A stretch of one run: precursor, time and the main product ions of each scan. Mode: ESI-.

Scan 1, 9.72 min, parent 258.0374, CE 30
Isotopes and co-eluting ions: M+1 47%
(78.957,41.0)
(171.005,100.0)
(258.038,7.6)

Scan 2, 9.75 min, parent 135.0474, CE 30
(66.953,6.0)
(72.991,12.3)
(75.007,100.0)
(91.058,49.2)
(135.048,10.6)

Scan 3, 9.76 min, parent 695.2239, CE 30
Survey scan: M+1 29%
(191.055,100.0)

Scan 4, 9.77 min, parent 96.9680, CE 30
(78.957,100.0)
(96.968,13.0)

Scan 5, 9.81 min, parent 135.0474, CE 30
(59.012,7.5)
(72.991,6.8)
(75.007,100.0)
(91.058,32.2)
(135.046,6.7)

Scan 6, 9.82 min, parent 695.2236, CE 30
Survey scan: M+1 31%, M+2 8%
(191.055,100.0)

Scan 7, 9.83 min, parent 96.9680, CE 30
(78.957,100.0)
(96.968,13.4)

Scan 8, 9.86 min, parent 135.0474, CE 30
(75.007,100.0)
(91.058,37.3)
(105.037,7.2)
(135.047,9.2)

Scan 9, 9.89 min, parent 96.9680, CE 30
(78.957,100.0)
(96.968,13.0)

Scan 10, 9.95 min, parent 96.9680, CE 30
(78.957,100.0)
(96.968,12.1)

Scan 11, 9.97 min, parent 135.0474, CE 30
(53.045,6.2)
(75.007,100.0)
(91.058,37.2)
(105.965,6.3)

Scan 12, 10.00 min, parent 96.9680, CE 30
(78.957,100.0)
(79.956,2.2)
(96.968,11.9)

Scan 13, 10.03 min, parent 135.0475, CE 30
(56.074,7.9)
(59.012,10.3)
(75.007,100.0)
(91.058,53.0)
(135.047,12.2)

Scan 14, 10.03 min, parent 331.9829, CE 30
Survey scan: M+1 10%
(99.924,24.5)
(128.927,4.0)
(257.984,13.1)
(275.992,38.0)
(285.978,19.4)
(287.993,100.0)
(331.983,21.2)

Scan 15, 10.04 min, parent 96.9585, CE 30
(78.957,20.7)
(79.956,6.4)
(96.958,100.0)

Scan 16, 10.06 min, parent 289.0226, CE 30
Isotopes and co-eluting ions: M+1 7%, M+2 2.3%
(90.115,2.9)
(96.959,100.0)
(191.055,61.0)
(281.141,3.4)

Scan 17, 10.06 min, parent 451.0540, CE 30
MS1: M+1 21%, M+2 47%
(96.958,100.0)
(198.154,3.0)

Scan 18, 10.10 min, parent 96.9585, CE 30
(78.957,14.6)
(79.956,5.9)
(96.958,100.0)

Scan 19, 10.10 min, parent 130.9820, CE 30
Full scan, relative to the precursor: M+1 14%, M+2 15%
(50.851,77.0)
(55.952,100.0)
(91.051,76.2)
(103.489,93.6)
(121.082,72.7)
(125.414,73.9)

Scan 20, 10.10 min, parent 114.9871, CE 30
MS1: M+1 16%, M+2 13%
(102.987,100.0)

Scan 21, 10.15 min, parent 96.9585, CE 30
(71.074,1.0)
(78.957,38.8)
(79.956,7.4)
(96.958,100.0)

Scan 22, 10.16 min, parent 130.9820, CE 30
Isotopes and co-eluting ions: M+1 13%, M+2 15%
(59.720,87.2)
(63.717,74.8)
(65.268,100.0)
(97.083,82.5)

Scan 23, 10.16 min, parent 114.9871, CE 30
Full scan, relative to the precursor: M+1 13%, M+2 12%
(50.866,2.3)
(63.795,2.1)
(77.285,2.3)
(78.405,2.1)
(89.747,2.3)
(102.987,100.0)

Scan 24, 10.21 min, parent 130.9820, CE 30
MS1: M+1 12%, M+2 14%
(50.824,79.5)
(70.892,100.0)
(72.494,94.8)

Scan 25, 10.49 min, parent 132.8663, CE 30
(76.777,3.5)
(132.866,100.0)

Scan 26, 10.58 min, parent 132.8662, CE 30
(57.418,2.2)
(83.404,2.7)
(132.866,100.0)

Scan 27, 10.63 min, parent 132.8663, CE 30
(56.921,2.5)
(130.324,3.1)
(132.866,100.0)

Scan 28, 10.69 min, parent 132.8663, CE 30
(120.919,2.4)
(122.447,2.5)
(132.866,100.0)

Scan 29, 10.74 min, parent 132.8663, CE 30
(52.791,2.6)
(66.726,2.0)
(86.880,2.5)
(101.833,2.6)
(132.866,100.0)

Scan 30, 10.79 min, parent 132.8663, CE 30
(63.015,2.1)
(71.815,2.4)
(71.986,2.2)
(87.505,2.1)
(94.199,2.5)
(121.202,2.3)
(132.866,100.0)

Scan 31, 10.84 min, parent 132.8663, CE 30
(105.244,2.1)
(126.661,2.6)
(132.866,100.0)

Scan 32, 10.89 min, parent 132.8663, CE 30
(55.740,2.5)
(78.739,2.3)
(132.866,100.0)

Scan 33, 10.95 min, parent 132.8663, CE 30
(61.135,2.2)
(69.917,1.8)
(79.221,1.7)
(89.876,1.9)
(132.866,100.0)

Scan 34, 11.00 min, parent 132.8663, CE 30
(52.238,2.2)
(54.701,2.5)
(58.085,2.0)
(63.542,2.2)
(70.797,2.2)
(79.076,2.1)
(90.550,2.0)
(132.866,100.0)

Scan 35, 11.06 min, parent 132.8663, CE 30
(54.805,2.5)
(56.617,2.4)
(62.812,2.3)
(119.221,2.3)
(132.866,100.0)

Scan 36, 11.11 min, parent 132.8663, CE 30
(56.197,1.7)
(60.583,1.7)
(61.550,2.5)
(112.377,2.0)
(132.866,100.0)

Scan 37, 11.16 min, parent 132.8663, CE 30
(51.186,2.0)
(91.925,1.8)
(102.220,1.6)
(107.326,1.9)
(114.456,1.6)
(132.866,100.0)

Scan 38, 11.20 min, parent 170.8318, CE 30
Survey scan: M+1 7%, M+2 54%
(126.880,100.0)
(151.044,2.2)
(170.832,73.9)

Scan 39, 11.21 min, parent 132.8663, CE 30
(106.622,2.0)
(121.723,1.9)
(132.866,100.0)

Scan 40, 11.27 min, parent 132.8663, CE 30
(53.240,1.5)
(53.487,1.5)
(76.218,1.7)
(84.145,1.6)
(107.040,1.7)
(132.866,100.0)

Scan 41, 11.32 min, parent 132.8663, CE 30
(59.944,1.4)
(68.452,1.6)
(77.315,1.5)
(110.669,1.5)
(115.803,1.6)
(127.469,1.6)
(129.966,1.5)
(132.866,100.0)

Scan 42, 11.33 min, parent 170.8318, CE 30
(126.880,100.0)
(170.832,64.4)

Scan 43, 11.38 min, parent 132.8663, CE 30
(52.898,1.6)
(58.996,1.8)
(61.053,1.7)
(83.066,1.7)
(132.866,100.0)

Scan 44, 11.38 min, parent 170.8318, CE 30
(126.879,100.0)
(170.832,54.5)

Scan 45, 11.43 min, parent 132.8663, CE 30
(76.910,1.8)
(84.246,1.5)
(120.507,1.7)
(132.866,100.0)

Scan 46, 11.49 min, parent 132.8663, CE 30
(50.976,1.5)
(55.319,1.3)
(83.345,1.4)
(97.231,1.4)
(132.866,100.0)

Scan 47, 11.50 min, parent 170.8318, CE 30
(126.879,100.0)
(170.832,49.0)

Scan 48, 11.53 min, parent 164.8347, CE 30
(129.018,5.1)
(129.215,2.5)
(136.931,15.6)
(147.028,3.7)
(164.835,100.0)

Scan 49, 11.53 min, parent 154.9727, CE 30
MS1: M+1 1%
(54.452,2.1)
(66.993,20.3)
(71.752,2.1)
(110.983,100.0)
(114.681,2.1)
(154.972,18.7)

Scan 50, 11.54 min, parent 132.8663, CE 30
(51.177,1.6)
(71.346,1.6)
(88.471,1.5)
(95.808,1.9)
(99.649,1.7)
(125.042,1.7)
(132.866,100.0)

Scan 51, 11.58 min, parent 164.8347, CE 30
(136.931,13.1)
(140.146,2.2)
(164.835,100.0)

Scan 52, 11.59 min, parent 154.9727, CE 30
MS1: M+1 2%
(66.993,16.0)
(110.983,100.0)
(154.973,16.9)

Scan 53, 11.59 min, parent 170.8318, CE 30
(126.879,100.0)
(170.832,55.3)

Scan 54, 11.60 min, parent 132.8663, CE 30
(58.788,1.4)
(60.573,1.3)
(77.334,1.6)
(86.921,1.3)
(102.352,1.4)
(102.432,1.5)
(132.866,100.0)

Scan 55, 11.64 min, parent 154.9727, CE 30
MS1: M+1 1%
(66.993,20.4)
(110.983,100.0)
(154.973,16.9)

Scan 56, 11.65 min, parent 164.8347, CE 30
(136.931,19.7)
(153.992,2.3)
(164.835,100.0)

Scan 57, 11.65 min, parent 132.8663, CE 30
(52.973,1.5)
(69.999,1.6)
(91.478,1.6)
(132.866,100.0)

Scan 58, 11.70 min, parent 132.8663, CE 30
(87.132,1.4)
(99.597,1.6)
(118.332,1.4)
(126.986,1.5)
(132.866,100.0)

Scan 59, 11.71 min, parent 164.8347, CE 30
(136.931,11.3)
(164.835,100.0)

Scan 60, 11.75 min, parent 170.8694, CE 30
(126.879,100.0)

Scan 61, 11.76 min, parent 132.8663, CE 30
(55.939,1.2)
(73.009,1.4)
(78.964,1.3)
(132.866,100.0)

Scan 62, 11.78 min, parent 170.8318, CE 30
(126.879,100.0)
(170.832,43.3)

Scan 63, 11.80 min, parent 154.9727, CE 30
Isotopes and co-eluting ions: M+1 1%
(66.993,20.0)
(110.983,100.0)
(154.973,20.6)

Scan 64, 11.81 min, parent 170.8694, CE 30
(126.880,100.0)

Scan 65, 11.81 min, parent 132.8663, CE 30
(50.151,1.2)
(64.447,1.2)
(132.866,100.0)

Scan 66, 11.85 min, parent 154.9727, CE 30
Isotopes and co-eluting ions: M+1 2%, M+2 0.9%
(66.993,18.6)
(110.983,100.0)
(154.972,21.5)

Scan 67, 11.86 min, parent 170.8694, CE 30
(126.879,100.0)

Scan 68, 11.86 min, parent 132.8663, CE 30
(79.939,1.7)
(108.969,1.4)
(132.866,100.0)

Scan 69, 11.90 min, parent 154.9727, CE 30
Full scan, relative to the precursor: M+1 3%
(66.993,18.9)
(110.983,100.0)
(154.973,19.0)

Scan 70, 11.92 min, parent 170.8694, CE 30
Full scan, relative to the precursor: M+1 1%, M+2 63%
(126.879,100.0)

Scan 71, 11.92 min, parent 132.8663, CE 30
(59.772,1.4)
(77.450,1.2)
(116.121,1.2)
(132.866,100.0)

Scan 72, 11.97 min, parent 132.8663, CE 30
(50.402,1.6)
(52.356,1.3)
(62.446,1.2)
(95.845,1.4)
(132.866,100.0)

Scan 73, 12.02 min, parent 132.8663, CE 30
(59.239,1.4)
(63.943,1.4)
(94.472,1.3)
(115.557,1.3)
(126.054,1.2)
(132.866,100.0)

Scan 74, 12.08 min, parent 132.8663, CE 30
(97.401,1.5)
(103.697,1.4)
(132.866,100.0)

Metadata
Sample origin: Homo sapiens
Acquired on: Thermo Q Exactive Plus Orbitrap
Preparation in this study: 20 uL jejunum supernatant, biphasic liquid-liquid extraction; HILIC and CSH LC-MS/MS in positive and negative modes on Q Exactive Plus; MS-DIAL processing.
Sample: time: time point 13; material: jejunum lumen supernatant; method: HILIC, negative mode; factor: Time point 13
Title: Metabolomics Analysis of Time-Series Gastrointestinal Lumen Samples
